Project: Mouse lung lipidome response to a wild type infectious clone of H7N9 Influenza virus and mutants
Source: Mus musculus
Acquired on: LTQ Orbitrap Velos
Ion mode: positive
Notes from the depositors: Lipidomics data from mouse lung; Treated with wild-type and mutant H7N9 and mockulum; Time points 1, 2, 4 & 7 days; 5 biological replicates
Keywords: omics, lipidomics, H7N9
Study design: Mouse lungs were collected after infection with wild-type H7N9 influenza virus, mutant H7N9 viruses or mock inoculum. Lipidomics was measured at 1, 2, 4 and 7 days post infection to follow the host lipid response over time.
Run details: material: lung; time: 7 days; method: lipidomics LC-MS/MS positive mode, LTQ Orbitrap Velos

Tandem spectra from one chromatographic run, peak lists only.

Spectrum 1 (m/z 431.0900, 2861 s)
98.9843 ... 14 / 149.0449 ... 46 / 151.0416 ... 16 / 326.9836 ... 11 / 341.0178 ... 12
342.0185 ... 13 / 343.0158 ... 62 / 359.0285 ... 20 / 360.0292 ... 22 / 361.0261 ... 100

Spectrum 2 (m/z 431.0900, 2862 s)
320.8507 ... 3 / 340.9754 ... 18 / 341.9702 ... 23 / 342.9858 ... 100 / 343.8890 ... 2
360.8583 ... 3

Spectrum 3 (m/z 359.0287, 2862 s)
111.9628 ... 35 / 117.1385 ... 32 / 159.1442 ... 30 / 163.8334 ... 30 / 250.9630 ... 33
262.7476 ... 30 / 287.0054 ... 100 / 289.0034 ... 91 / 324.9823 ... 46 / 340.9996 ... 36

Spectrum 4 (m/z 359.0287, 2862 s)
267.1372 ... 31 / 269.1544 ... 17 / 271.0420 ... 31 / 295.3507 ... 20 / 296.1663 ... 24
313.2854 ... 24 / 314.1230 ... 100 / 317.1703 ... 36 / 341.1963 ... 72 / 342.2026 ... 32

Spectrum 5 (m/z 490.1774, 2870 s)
123.1415 ... 10 / 401.0378 ... 14 / 402.1002 ... 37 / 427.2297 ... 26 / 430.3336 ... 19
432.3726 ... 10 / 445.3223 ... 100 / 471.4498 ... 20 / 472.3393 ... 50 / 473.3616 ... 12

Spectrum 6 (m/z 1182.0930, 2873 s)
573.1287 ... 21 / 601.1306 ... 54 / 673.1534 ... 24 / 701.0477 ... 71 / 1163.4999 ... 5
1164.4813 ... 21 / 1165.1891 ... 100

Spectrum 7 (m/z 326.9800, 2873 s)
310.9643 ... 1 / 311.9604 ... 1 / 326.9848 ... 100

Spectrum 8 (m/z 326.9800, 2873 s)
175.0285 ... 17 / 250.9677 ... 100 / 309.2244 ... 20

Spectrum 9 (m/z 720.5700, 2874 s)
184.0733 ... 100 / 185.0770 ... 13

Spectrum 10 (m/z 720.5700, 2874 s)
184.0000 ... 100 / 184.9757 ... 18 / 702.5616 ... 26

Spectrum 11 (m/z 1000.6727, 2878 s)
353.0932 ... 36 / 616.3693 ... 29 / 627.6113 ... 27 / 778.7870 ... 27 / 854.5768 ... 52
886.7139 ... 22 / 943.6349 ... 22 / 966.9008 ... 23 / 969.0944 ... 54 / 982.7909 ... 100

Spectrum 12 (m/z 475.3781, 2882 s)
85.0568 ... 25 / 141.0522 ... 63 / 155.1550 ... 28 / 169.0807 ... 26 / 289.0414 ... 100
303.0391 ... 66 / 307.1881 ... 62 / 317.1952 ... 57 / 321.2075 ... 29 / 335.2528 ... 30

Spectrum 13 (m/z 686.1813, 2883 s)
223.0637 ... 21 / 225.0426 ... 9 / 266.9967 ... 5 / 281.0515 ... 17 / 285.0097 ... 31
299.0622 ... 24 / 341.0140 ... 6 / 355.0698 ... 100 / 359.0279 ... 9 / 429.0905 ... 6

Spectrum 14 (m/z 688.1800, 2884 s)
355.0679 ... 34 / 356.0632 ... 21 / 357.0491 ... 43 / 371.0621 ... 71 / 372.1174 ... 39
373.1146 ... 100 / 375.0111 ... 3 / 547.4832 ... 43 / 670.5995 ... 6 / 671.3310 ... 5

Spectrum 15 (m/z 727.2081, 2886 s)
184.0525 ... 6 / 543.4554 ... 21 / 544.4669 ... 12 / 629.6089 ... 8 / 664.4585 ... 6
667.4510 ... 100 / 668.4728 ... 76 / 681.5013 ... 6 / 682.4636 ... 19 / 709.7091 ... 16

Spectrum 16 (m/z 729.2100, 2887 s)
183.9664 ... 100 / 184.9903 ... 18 / 624.4561 ... 4 / 631.6198 ... 7 / 638.2693 ... 4
668.4889 ... 6 / 669.3855 ... 18 / 670.5623 ... 5 / 710.9441 ... 9 / 711.6219 ... 15

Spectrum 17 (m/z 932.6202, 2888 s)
268.9814 ... 3 / 286.9905 ... 100 / 287.9937 ... 16 / 305.0008 ... 4 / 770.4778 ... 2

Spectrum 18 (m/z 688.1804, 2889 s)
184.0547 ... 62 / 356.1266 ... 14 / 357.0625 ... 47 / 358.0623 ... 20 / 359.0635 ... 16
371.0711 ... 23 / 372.1451 ... 30 / 373.1034 ... 100 / 374.0915 ... 45 / 375.0900 ... 54

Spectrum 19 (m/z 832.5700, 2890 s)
184.0458 ... 100 / 185.0169 ... 22 / 186.0218 ... 7 / 281.0530 ... 2 / 355.1101 ... 10
647.5707 ... 26 / 745.4968 ... 6 / 814.6628 ... 4

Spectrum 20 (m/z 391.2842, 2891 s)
71.0861 ... 14 / 113.0197 ... 36 / 148.9560 ... 100 / 166.9677 ... 21 / 233.1091 ... 2
261.0637 ... 20 / 279.0696 ... 91 / 346.2116 ... 2 / 373.2508 ... 8

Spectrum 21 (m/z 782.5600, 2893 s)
183.9946 ... 100 / 184.9776 ... 23 / 186.0003 ... 10 / 422.2397 ... 13 / 528.3470 ... 4
564.4586 ... 3 / 565.6299 ... 12 / 641.5551 ... 3 / 723.5194 ... 9 / 764.7137 ... 6

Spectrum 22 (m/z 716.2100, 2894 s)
184.0864 ... 26 / 355.1328 ... 34 / 356.1846 ... 14 / 357.1430 ... 48 / 371.0451 ... 86
372.1530 ... 72 / 373.1244 ... 100 / 429.0981 ... 30 / 445.1858 ... 25 / 667.0841 ... 36

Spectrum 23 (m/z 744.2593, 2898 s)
184.0328 ... 16 / 355.0189 ... 25 / 371.0429 ... 25 / 429.0686 ... 100 / 445.0738 ... 42
603.5485 ... 20 / 667.1438 ... 40 / 681.3259 ... 34 / 684.5237 ... 15 / 726.6161 ... 14

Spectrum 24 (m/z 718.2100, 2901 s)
184.0484 ... 100 / 355.1044 ... 24 / 357.0110 ... 23 / 372.1813 ... 22 / 373.1049 ... 54
374.0730 ... 28 / 375.1863 ... 39 / 669.1132 ... 50 / 683.2550 ... 30 / 700.5822 ... 22

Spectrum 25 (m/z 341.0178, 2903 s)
95.1319 ... 32 / 109.1391 ... 30 / 123.1207 ... 29 / 267.2337 ... 66 / 281.2571 ... 46
285.1970 ... 88 / 322.2444 ... 43 / 323.2597 ... 64 / 325.0766 ... 100 / 326.0173 ... 66

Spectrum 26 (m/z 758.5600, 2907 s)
184.0090 ... 100 / 185.0127 ... 24 / 185.9970 ... 9 / 281.0039 ... 11 / 429.0779 ... 6
503.0523 ... 14 / 617.6040 ... 2 / 653.1602 ... 3 / 699.4330 ... 3 / 740.5476 ... 4

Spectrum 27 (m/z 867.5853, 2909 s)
566.2108 ... 27 / 604.5857 ... 100 / 652.6089 ... 72 / 681.6635 ... 24 / 682.6478 ... 99
782.5316 ... 40 / 804.3340 ... 84 / 808.8293 ... 26 / 809.7264 ... 22 / 849.5809 ... 75

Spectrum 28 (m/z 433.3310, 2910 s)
98.9843 ... 100 / 149.0233 ... 40 / 208.9530 ... 12 / 210.9499 ... 18 / 212.9474 ... 2
345.0150 ... 3 / 361.0269 ... 2 / 363.0246 ... 5

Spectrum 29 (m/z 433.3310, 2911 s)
85.0861 ... 32 / 127.0204 ... 52 / 141.0789 ... 72 / 148.9578 ... 18 / 275.0792 ... 99
289.0977 ... 100 / 293.1478 ... 28 / 307.1887 ... 22 / 320.8917 ... 60 / 322.9082 ... 33

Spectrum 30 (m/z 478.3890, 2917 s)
95.0860 ... 54 / 97.0656 ... 50 / 100.1118 ... 84 / 113.0600 ... 50 / 149.0229 ... 100
175.9762 ... 37 / 179.1535 ... 49 / 184.0737 ... 98 / 242.2063 ... 35 / 428.3950 ... 43

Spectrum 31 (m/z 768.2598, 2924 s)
184.0483 ... 32 / 551.5103 ... 100 / 627.6249 ... 36 / 669.5360 ... 14 / 670.5659 ... 17
708.5978 ... 38 / 709.5493 ... 47 / 723.4965 ... 7 / 725.5303 ... 11 / 750.6337 ... 14

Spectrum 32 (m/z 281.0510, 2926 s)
105.1172 ... 5 / 123.1211 ... 5 / 165.1523 ... 5 / 207.0690 ... 6 / 221.1731 ... 49
235.2057 ... 10 / 237.1868 ... 5 / 245.1633 ... 19 / 263.2744 ... 100 / 264.2805 ... 10

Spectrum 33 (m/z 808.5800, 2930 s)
183.9554 ... 100 / 184.9712 ... 25 / 186.0094 ... 7 / 591.6691 ... 5 / 623.4911 ... 22
667.6876 ... 2 / 721.5400 ... 2 / 726.5874 ... 2 / 749.6029 ... 2 / 790.6251 ... 5

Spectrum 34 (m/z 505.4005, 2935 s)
283.0839 ... 24 / 373.1576 ... 20 / 417.1053 ... 32 / 431.2653 ... 21 / 442.2968 ... 17
447.1568 ... 23 / 460.3745 ... 72 / 487.4323 ... 100 / 488.4141 ... 20 / 489.1368 ... 33

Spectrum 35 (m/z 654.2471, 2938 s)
341.3575 ... 11 / 355.0637 ... 25 / 367.3421 ... 14 / 369.3106 ... 12 / 371.0854 ... 100
445.1205 ... 36 / 519.1640 ... 12 / 549.0505 ... 11 / 591.4956 ... 17 / 636.5150 ... 16

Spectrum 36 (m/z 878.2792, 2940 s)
104.1071 ... 11 / 146.9819 ... 17 / 184.0730 ... 91 / 305.9803 ... 100 / 341.0219 ... 11
355.0688 ... 32 / 359.0298 ... 10 / 695.4951 ... 17 / 733.4348 ... 10 / 791.4554 ... 47

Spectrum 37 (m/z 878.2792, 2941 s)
281.0054 ... 26 / 340.9724 ... 12 / 355.0310 ... 100 / 371.0389 ... 28 / 429.0920 ... 29
445.0981 ... 32 / 503.0800 ... 31 / 577.0914 ... 15 / 815.2288 ... 51 / 819.5144 ... 12

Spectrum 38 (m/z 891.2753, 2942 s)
603.5865 ... 41 / 606.1886 ... 73 / 627.7285 ... 68 / 628.5493 ... 86 / 705.5946 ... 32
803.6069 ... 43 / 804.8329 ... 41 / 831.5510 ... 34 / 872.7250 ... 65 / 873.6298 ... 100

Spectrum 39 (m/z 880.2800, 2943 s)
124.9997 ... 8 / 184.0731 ... 100 / 285.0094 ... 12 / 306.9827 ... 6 / 341.0190 ... 6
355.0691 ... 6 / 357.0676 ... 6 / 465.2336 ... 18 / 509.2057 ... 20 / 793.4731 ... 33

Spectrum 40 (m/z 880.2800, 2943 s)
281.0253 ... 27 / 355.0653 ... 86 / 356.0625 ... 49 / 357.0742 ... 68 / 371.1158 ... 27
429.0837 ... 23 / 447.1247 ... 28 / 505.0797 ... 23 / 793.5507 ... 35 / 817.1434 ... 100

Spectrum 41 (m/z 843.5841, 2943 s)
119.9921 ... 6 / 155.0968 ... 6 / 184.0735 ... 100 / 185.0771 ... 10 / 198.9742 ... 30
209.8660 ... 6 / 221.0671 ... 10 / 305.9812 ... 21 / 537.2578 ... 7 / 747.4717 ... 6

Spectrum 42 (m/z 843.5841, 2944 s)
519.4115 ... 25 / 583.6412 ... 56 / 599.6521 ... 31 / 656.5839 ... 22 / 658.6342 ... 100
783.5483 ... 27 / 784.4150 ... 23 / 785.4729 ... 33 / 807.5863 ... 53 / 825.6421 ... 82

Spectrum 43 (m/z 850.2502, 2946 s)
281.1139 ... 10 / 341.0264 ... 6 / 355.0371 ... 54 / 371.0914 ... 19 / 429.0972 ... 13
445.1527 ... 22 / 503.1097 ... 18 / 519.1970 ... 7 / 577.1809 ... 11 / 815.1272 ... 100

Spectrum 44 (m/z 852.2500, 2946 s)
281.0870 ... 8 / 355.0803 ... 29 / 356.1179 ... 11 / 357.1036 ... 17 / 371.1403 ... 10
447.1549 ... 9 / 504.2280 ... 8 / 505.2238 ... 12 / 815.5310 ... 7 / 817.1305 ... 100

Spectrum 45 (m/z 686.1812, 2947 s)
184.0730 ... 14 / 223.0634 ... 80 / 225.0428 ... 65 / 266.9984 ... 14 / 281.0511 ... 79
285.0096 ... 65 / 299.0618 ... 100 / 341.0179 ... 20 / 355.0698 ... 89 / 359.0282 ... 29

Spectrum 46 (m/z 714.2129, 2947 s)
184.0728 ... 27 / 223.0633 ... 28 / 225.0437 ... 10 / 281.0511 ... 29 / 285.0086 ... 11
299.0613 ... 31 / 355.0699 ... 100 / 359.0237 ... 12 / 429.0937 ... 13 / 573.4871 ... 43

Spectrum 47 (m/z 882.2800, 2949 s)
283.1371 ... 20 / 355.0648 ... 44 / 356.1302 ... 38 / 357.0873 ... 90 / 358.1184 ... 31
371.1984 ... 21 / 373.1152 ... 24 / 431.2034 ... 19 / 447.1122 ... 23 / 819.3329 ... 100

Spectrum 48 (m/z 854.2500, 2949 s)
355.0176 ... 14 / 356.0994 ... 9 / 357.0196 ... 34 / 358.0535 ... 7 / 359.0801 ... 8
373.0431 ... 8 / 507.1438 ... 8 / 580.1914 ... 8 / 817.3707 ... 7 / 819.0090 ... 100

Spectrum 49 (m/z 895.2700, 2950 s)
336.3344 ... 72 / 651.6788 ... 78 / 654.7499 ... 63 / 681.4744 ... 57 / 765.9757 ... 81
810.6362 ... 89 / 829.9635 ... 85 / 837.5646 ... 100 / 859.6644 ... 59 / 876.8405 ... 78

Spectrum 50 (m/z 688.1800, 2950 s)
184.0733 ... 39 / 223.0634 ... 87 / 225.0452 ... 44 / 281.0510 ... 55 / 283.0483 ... 31
299.0618 ... 61 / 301.0594 ... 47 / 355.0695 ... 86 / 356.0702 ... 45 / 357.0679 ... 100

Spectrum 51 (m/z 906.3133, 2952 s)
355.0616 ... 36 / 429.1438 ... 58 / 627.6589 ... 100 / 645.5859 ... 17 / 726.6541 ... 21
825.8967 ... 24 / 846.5387 ... 38 / 848.6360 ... 60 / 887.5710 ... 53 / 888.6971 ... 74

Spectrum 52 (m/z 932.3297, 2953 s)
287.0467 ... 60 / 287.9899 ... 22 / 627.6178 ... 100 / 628.5150 ... 10 / 648.3538 ... 7
871.9146 ... 11 / 872.5507 ... 12 / 874.6964 ... 30 / 896.6113 ... 7 / 914.6178 ... 34

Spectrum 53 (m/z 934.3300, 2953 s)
287.0221 ... 27 / 444.2957 ... 15 / 628.6271 ... 14 / 629.6112 ... 100 / 670.4482 ... 20
674.7963 ... 22 / 858.6823 ... 9 / 873.5831 ... 13 / 876.8417 ... 14 / 916.8159 ... 43

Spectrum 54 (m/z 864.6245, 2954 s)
184.0159 ... 34 / 665.5831 ... 42 / 679.6138 ... 67 / 763.5031 ... 43 / 779.6517 ... 28
804.8313 ... 24 / 805.6654 ... 31 / 806.6030 ... 100 / 832.6631 ... 27 / 846.5450 ... 65

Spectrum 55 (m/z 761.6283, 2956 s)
183.9983 ... 100 / 184.9553 ... 12 / 523.4318 ... 9 / 576.6306 ... 11 / 620.5532 ... 42
702.5950 ... 14 / 718.5431 ... 45 / 725.6005 ... 12 / 743.6042 ... 23 / 744.3684 ... 7

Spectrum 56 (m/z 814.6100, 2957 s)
183.9914 ... 7 / 544.3896 ... 16 / 627.7157 ... 7 / 628.7273 ... 16 / 629.6285 ... 100
673.5968 ... 70 / 755.5586 ... 5 / 756.6378 ... 57 / 782.6938 ... 7 / 796.7424 ... 5

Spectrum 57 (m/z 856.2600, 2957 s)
124.9999 ... 3 / 184.0732 ... 100 / 769.4724 ... 3

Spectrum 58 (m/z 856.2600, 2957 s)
183.9827 ... 55 / 357.0855 ... 14 / 357.9980 ... 11 / 359.0679 ... 12 / 449.1779 ... 8
507.0644 ... 8 / 671.6080 ... 9 / 769.5088 ... 16 / 819.8215 ... 12 / 821.1199 ... 100

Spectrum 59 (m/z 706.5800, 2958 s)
124.9997 ... 3 / 184.0733 ... 100 / 185.0771 ... 21 / 186.0777 ... 17 / 187.0812 ... 3

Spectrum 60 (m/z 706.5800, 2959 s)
183.9621 ... 100 / 184.9489 ... 32 / 185.9533 ... 25 / 186.9946 ... 4 / 688.5881 ... 16

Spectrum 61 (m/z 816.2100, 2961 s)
184.0549 ... 100 / 355.1483 ... 18 / 518.3240 ... 20 / 630.5876 ... 27 / 631.6997 ... 99
674.6453 ... 71 / 675.6218 ... 55 / 756.4689 ... 31 / 797.6809 ... 53 / 798.6523 ... 60

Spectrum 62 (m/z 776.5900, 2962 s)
184.0215 ... 60 / 392.3937 ... 10 / 591.6208 ... 36 / 593.5823 ... 12 / 635.5308 ... 100
717.5485 ... 40 / 718.5695 ... 96 / 741.0129 ... 20 / 758.5681 ... 88 / 759.5861 ... 13

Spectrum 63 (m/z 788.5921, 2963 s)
183.9923 ... 16 / 603.5703 ... 47 / 646.6274 ... 2 / 647.5680 ... 100 / 729.5249 ... 5
730.6688 ... 4 / 745.5194 ... 4 / 769.7434 ... 2 / 770.6345 ... 7

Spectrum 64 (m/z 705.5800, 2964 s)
124.9998 ... 3 / 184.0732 ... 100 / 185.0768 ... 27 / 186.0775 ... 10

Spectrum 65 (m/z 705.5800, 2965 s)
184.0795 ... 100 / 185.0425 ... 29 / 186.0376 ... 15 / 687.6119 ... 17

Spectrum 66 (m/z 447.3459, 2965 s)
85.1123 ... 16 / 99.1247 ... 15 / 141.0519 ... 65 / 149.0486 ... 5 / 289.0763 ... 100
307.1705 ... 29 / 429.4595 ... 4 / 431.0722 ... 25

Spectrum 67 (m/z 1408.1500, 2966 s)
686.6678 ... 3 / 703.6217 ... 58 / 704.6158 ... 100 / 705.6056 ... 54 / 717.6625 ... 3
718.6552 ... 4 / 719.5787 ... 3 / 886.6814 ... 28 / 887.6941 ... 67 / 888.6677 ... 55

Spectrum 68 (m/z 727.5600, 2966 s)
146.9818 ... 10 / 522.5142 ... 2 / 542.4904 ... 10 / 543.4941 ... 24 / 544.4969 ... 81
667.4860 ... 16 / 668.4890 ... 100 / 727.5625 ... 22

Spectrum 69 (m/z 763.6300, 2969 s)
183.9622 ... 63 / 577.6919 ... 11 / 578.5157 ... 100 / 622.5828 ... 63 / 623.5472 ... 17
703.7549 ... 15 / 704.5211 ... 9 / 705.4041 ... 16 / 745.6152 ... 31 / 746.5803 ... 11

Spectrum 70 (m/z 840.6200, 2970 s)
184.0048 ... 21 / 554.3915 ... 3 / 570.4870 ... 4 / 653.5879 ... 3 / 654.8743 ... 6
655.6097 ... 100 / 656.2816 ... 3 / 781.6910 ... 9 / 782.6124 ... 44 / 822.6429 ... 7

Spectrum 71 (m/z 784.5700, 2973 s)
183.9850 ... 100 / 184.9972 ... 23 / 185.9482 ... 9 / 599.5256 ... 3 / 643.5441 ... 4
725.5134 ... 5 / 726.6495 ... 9 / 765.6460 ... 3 / 766.6959 ... 9

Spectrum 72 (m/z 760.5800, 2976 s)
184.0243 ... 100 / 185.0254 ... 4 / 281.0307 ... 4 / 504.2483 ... 4 / 505.1360 ... 6
575.5613 ... 8 / 619.5500 ... 12 / 701.5204 ... 6 / 717.4746 ... 16 / 742.5798 ... 14

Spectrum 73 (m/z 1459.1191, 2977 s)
703.5814 ... 48 / 717.5752 ... 4 / 755.7065 ... 3 / 756.5911 ... 79 / 770.6379 ... 7
939.6106 ... 100 / 1400.1456 ... 2

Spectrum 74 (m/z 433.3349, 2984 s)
98.9842 ... 100 / 109.1008 ... 3 / 149.0231 ... 14 / 184.0711 ... 2 / 208.9528 ... 13
210.9499 ... 17 / 212.9482 ... 3 / 363.0222 ... 2 / 414.3376 ... 4 / 415.3401 ... 6

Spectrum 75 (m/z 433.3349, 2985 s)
127.0806 ... 56 / 141.0702 ... 76 / 275.0703 ... 100 / 289.1374 ... 87 / 293.1665 ... 33
307.1441 ... 28 / 320.8979 ... 49 / 322.9039 ... 50 / 415.3279 ... 59 / 416.4223 ... 26

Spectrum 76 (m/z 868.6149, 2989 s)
258.0583 ... 87 / 564.2991 ... 16 / 584.1390 ... 20 / 611.6447 ... 79 / 653.6436 ... 28
683.6615 ... 100 / 767.5830 ... 31 / 770.3331 ... 16 / 810.5653 ... 18 / 850.7557 ... 54

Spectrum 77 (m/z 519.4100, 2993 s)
184.0700 ... 4 / 281.0484 ... 4 / 456.3126 ... 4 / 459.4218 ... 6 / 461.3909 ... 4
474.3349 ... 14 / 500.6712 ... 9 / 501.4582 ... 29 / 502.4892 ... 100 / 503.1312 ... 11

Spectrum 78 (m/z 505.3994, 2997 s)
184.1487 ... 23 / 283.1375 ... 19 / 343.2165 ... 17 / 373.1144 ... 21 / 431.0984 ... 27
445.3755 ... 26 / 447.2711 ... 26 / 460.3115 ... 84 / 487.4636 ... 100 / 488.4572 ... 22

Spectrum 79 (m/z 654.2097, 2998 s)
237.0750 ... 46 / 447.0156 ... 34 / 507.2114 ... 44 / 549.1503 ... 100 / 590.6995 ... 39
591.5162 ... 87 / 608.6848 ... 40 / 635.5493 ... 37 / 636.4706 ... 82 / 637.3034 ... 59

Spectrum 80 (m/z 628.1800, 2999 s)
91.0544 ... 2 / 95.0857 ... 5 / 119.0855 ... 3 / 237.0792 ... 100 / 238.0797 ... 29
239.0758 ... 45 / 311.0987 ... 2 / 313.0947 ... 2 / 341.3053 ... 6 / 357.0681 ... 2

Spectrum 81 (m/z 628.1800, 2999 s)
237.0524 ... 100 / 238.0222 ... 36 / 239.0254 ... 57 / 269.2759 ... 7 / 311.0686 ... 7
312.0518 ... 5 / 313.0396 ... 10 / 341.2826 ... 98 / 342.3043 ... 25 / 611.2806 ... 7

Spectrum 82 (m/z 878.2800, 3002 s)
281.0418 ... 24 / 355.0886 ... 100 / 371.0878 ... 29 / 429.1136 ... 18 / 445.0845 ... 31
503.1332 ... 20 / 577.1250 ... 14 / 814.7303 ... 19 / 815.3701 ... 44 / 819.5455 ... 15

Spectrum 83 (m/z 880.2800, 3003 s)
355.1274 ... 72 / 356.1670 ... 36 / 357.1799 ... 56 / 371.1071 ... 37 / 431.0982 ... 32
447.1492 ... 29 / 503.1795 ... 34 / 793.4825 ... 58 / 817.1714 ... 100 / 862.6918 ... 44

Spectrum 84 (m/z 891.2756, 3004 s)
706.6678 ... 39 / 726.1407 ... 23 / 803.4646 ... 22 / 804.5067 ... 32 / 805.7637 ... 29
806.6232 ... 26 / 827.8364 ... 26 / 831.7466 ... 50 / 872.6702 ... 38 / 873.7133 ... 100

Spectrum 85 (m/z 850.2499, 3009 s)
281.1002 ... 12 / 355.0563 ... 51 / 371.1284 ... 13 / 429.1630 ... 15 / 445.0916 ... 24
503.0954 ... 17 / 512.2913 ... 23 / 577.0416 ... 21 / 815.0730 ... 100 / 832.6658 ... 14

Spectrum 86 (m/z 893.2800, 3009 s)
605.7242 ... 39 / 630.6368 ... 99 / 707.7336 ... 35 / 728.1864 ... 70 / 752.6072 ... 34
753.4600 ... 52 / 808.6294 ... 61 / 830.4397 ... 72 / 874.5935 ... 94 / 875.6576 ... 100

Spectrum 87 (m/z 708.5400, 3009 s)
124.9999 ... 4 / 184.0734 ... 100 / 185.0770 ... 26 / 186.0777 ... 12

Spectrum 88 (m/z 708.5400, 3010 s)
184.0233 ... 100 / 185.0377 ... 31 / 186.0180 ... 15 / 663.5088 ... 3

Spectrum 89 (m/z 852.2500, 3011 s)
355.0841 ... 25 / 356.0184 ... 12 / 357.0876 ... 16 / 371.0157 ... 12 / 505.0513 ... 11
578.9973 ... 11 / 602.3342 ... 18 / 793.5847 ... 25 / 817.1532 ... 100 / 834.5880 ... 11

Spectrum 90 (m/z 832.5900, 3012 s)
183.9458 ... 100 / 221.9406 ... 8 / 281.0070 ... 5 / 354.9811 ... 26 / 503.0937 ... 6
565.0441 ... 5 / 647.5101 ... 33 / 731.4921 ... 9 / 745.5125 ... 5 / 814.6964 ... 11

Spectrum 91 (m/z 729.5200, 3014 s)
146.9819 ... 100 / 147.9853 ... 6 / 184.0733 ... 43 / 523.4719 ... 8 / 524.4758 ... 45
545.4547 ... 12 / 546.4578 ... 76 / 669.4447 ... 4 / 670.4495 ... 47 / 729.5229 ... 28

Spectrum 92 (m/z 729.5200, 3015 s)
184.0100 ... 5 / 545.5131 ... 2 / 546.5027 ... 12 / 669.5563 ... 15 / 670.4629 ... 100
671.1775 ... 5

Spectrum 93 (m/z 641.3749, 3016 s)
194.9608 ... 82 / 355.3547 ... 100 / 536.4171 ... 12 / 551.2283 ... 13 / 578.5227 ... 31
596.5053 ... 21 / 622.7482 ... 14 / 623.5436 ... 55 / 624.3917 ... 20 / 625.0560 ... 14

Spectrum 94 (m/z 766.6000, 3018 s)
183.9780 ... 30 / 496.3389 ... 8 / 583.4875 ... 10 / 623.4862 ... 9 / 624.5282 ... 9
625.4967 ... 100 / 707.4576 ... 68 / 708.5303 ... 19 / 721.5265 ... 32 / 748.4586 ... 7

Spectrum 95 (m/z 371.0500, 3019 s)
128.9995 ... 18 / 147.0052 ... 17 / 195.0485 ... 25 / 241.0919 ... 17 / 259.1983 ... 70
295.0222 ... 10 / 311.0572 ... 11 / 329.0017 ... 100 / 352.9859 ... 35 / 355.0824 ... 57

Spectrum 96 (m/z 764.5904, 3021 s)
95.0855 ... 3 / 124.9997 ... 3 / 184.0731 ... 100 / 185.0768 ... 13 / 337.2740 ... 4
338.2786 ... 2 / 339.2868 ... 3 / 340.2925 ... 4 / 624.5058 ... 18

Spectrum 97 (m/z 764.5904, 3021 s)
184.0194 ... 10 / 623.6122 ... 6 / 624.5402 ... 100 / 625.4363 ... 2 / 706.7482 ... 3
707.5825 ... 25 / 720.6019 ... 2 / 747.6271 ... 3

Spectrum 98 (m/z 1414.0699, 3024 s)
706.5963 ... 60 / 707.5889 ... 100 / 708.5690 ... 61 / 720.6021 ... 8 / 721.5867 ... 16
722.6163 ... 9 / 889.6293 ... 2 / 890.6283 ... 6 / 891.6736 ... 6 / 1355.1670 ... 5

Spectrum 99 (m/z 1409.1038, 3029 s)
685.6722 ... 3 / 703.5803 ... 56 / 706.5479 ... 77 / 717.7310 ... 3 / 720.5688 ... 9
889.5654 ... 100 / 890.5487 ... 2

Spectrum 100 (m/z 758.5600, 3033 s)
183.9928 ... 100 / 184.9252 ... 19 / 185.9568 ... 8 / 280.9663 ... 16 / 340.9231 ... 3
355.0482 ... 3 / 429.0637 ... 10 / 503.0734 ... 16 / 699.5735 ... 4 / 700.5154 ... 4
